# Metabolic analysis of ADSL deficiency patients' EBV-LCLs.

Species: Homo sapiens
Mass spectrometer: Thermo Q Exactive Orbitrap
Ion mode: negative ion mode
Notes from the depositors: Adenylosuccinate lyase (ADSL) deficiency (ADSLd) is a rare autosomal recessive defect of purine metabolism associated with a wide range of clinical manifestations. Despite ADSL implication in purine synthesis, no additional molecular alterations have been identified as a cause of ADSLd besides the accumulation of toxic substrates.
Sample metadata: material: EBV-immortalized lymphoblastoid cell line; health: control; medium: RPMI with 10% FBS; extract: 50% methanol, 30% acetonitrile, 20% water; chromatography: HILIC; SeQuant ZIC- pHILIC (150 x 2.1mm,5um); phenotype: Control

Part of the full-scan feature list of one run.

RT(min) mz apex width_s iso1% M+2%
9.91 231.987 5.8e4 10 - -
9.93 281.978 5.6e5 15 - -
9.93 105.936 5.2e5 111 - -
9.93 125.900 2.9e5 11 - -
9.93 142.917 1.5e5 34 - -
9.93 319.941 1.1e5 14 - -
9.93 233.924 1.0e5 34 - -
9.93 259.082 6.1e4 53 - -
9.93 220.767 5.4e4 14 - -
9.93 241.108 5.4e4 49 - -
9.96 232.925 5.9e5 34 - -
9.96 173.957 4.4e5 42 14 -
9.96 174.955 3.1e5 37 - -
9.96 252.884 1.4e5 32 - -
9.96 188.939 1.4e5 44 - -
9.96 195.906 1.0e5 35 - -
9.96 310.902 7.2e4 16 - -
9.96 159.030 7.2e4 89 - -
9.96 94.985 6.5e4 39 - -
9.98 194.906 6.8e5 37 - -
9.98 162.960 3.8e5 42 - -
9.98 228.932 3.3e5 32 - -
9.98 122.968 1.6e5 48 - -
9.98 146.966 1.3e5 34 - -
9.98 272.883 1.0e5 18 - -
9.98 334.897 9.6e4 28 - -
9.98 155.947 7.1e4 32 - -
9.98 116.960 6.7e4 63 - -
9.98 118.005 6.3e4 33 - -
9.98 222.915 6.3e4 24 - -
9.98 219.210 5.8e4 16 - -
9.98 255.088 5.6e4 42 - -
9.98 312.915 5.5e4 28 - -
10.00 219.187 1.0e5 16 - -
10.00 219.164 9.9e4 18 - -
10.00 206.950 9.0e4 38 - -
10.02 193.035 3.9e5 19 - -
10.02 276.064 1.4e5 9 - -
10.02 313.001 1.3e5 6 - -
10.02 94.993 8.4e4 15 - -
10.02 378.973 7.9e4 5 - -
10.02 298.047 6.4e4 41 - -
10.02 160.849 6.1e4 18 - -
10.04 76.970 3.6e5 6 - -
10.04 125.900 2.6e5 9 - -
10.04 201.041 5.7e4 30 - -
10.04 371.067 5.6e4 13 - -
10.06 207.036 5.1e5 28 - -
10.06 230.039 2.4e5 14 - -
10.06 273.008 2.3e5 9 - -
10.06 322.114 1.4e5 10 - -
10.06 397.005 1.2e5 6 - -
10.06 325.125 8.3e4 8 - -
10.06 125.024 8.0e4 35 - -
10.06 397.070 8.0e4 5 - -
10.06 251.026 5.9e4 10 - -
10.08 335.095 3.9e5 20 - -
10.08 357.077 2.2e5 6 - -
10.10 503.147 1.5e5 10 - -
10.10 366.152 1.1e5 9 - -
10.10 300.132 6.4e4 12 - -
10.12 403.556 3.7e5 11 32 -
10.12 94.993 7.7e4 6 - -
10.12 383.194 5.9e4 14 - -
10.14 239.077 2.2e5 12 - -
10.14 808.121 2.0e5 11 29 -
10.14 817.267 1.9e5 10 - -
10.16 385.147 7.0e5 14 21 -
10.16 145.070 6.7e5 14 - -
10.16 649.216 3.9e5 15 25 -
10.16 145.041 2.8e5 11 - -
10.16 329.078 1.2e5 12 - -
10.16 524.201 1.1e5 15 - -
10.16 115.921 9.8e4 14 - -
10.16 692.253 8.2e4 6 - -
10.19 229.044 7.0e5 17 - -
10.19 101.072 5.0e5 12 - -
10.19 107.025 3.6e5 14 - -
10.19 265.021 1.6e5 16 - -
10.19 475.148 1.5e5 9 - -
10.19 122.033 1.1e5 73 - -
10.19 137.024 1.0e5 9 - -
10.21 356.150 4.3e5 14 10 -
10.21 109.041 2.6e5 14 - -
10.21 183.018 1.4e5 9 - -
10.21 264.161 1.1e5 9 - -
10.21 244.119 1.0e5 18 - -
10.21 243.039 8.9e4 7 - -
10.23 125.036 6.4e5 15 - -
10.23 87.009 3.4e5 84 - -
10.23 201.019 3.3e5 18 - -
10.23 131.041 1.6e5 6 - -
10.23 329.088 1.3e5 11 - -
10.23 342.134 1.0e5 11 - -
10.23 643.200 1.0e5 7 - -
10.23 214.071 9.0e4 14 - -
10.25 145.082 4.5e5 10 - -
10.25 125.900 4.4e5 16 - -
10.25 145.109 1.8e5 11 - -
10.25 131.041 1.7e5 5 - -
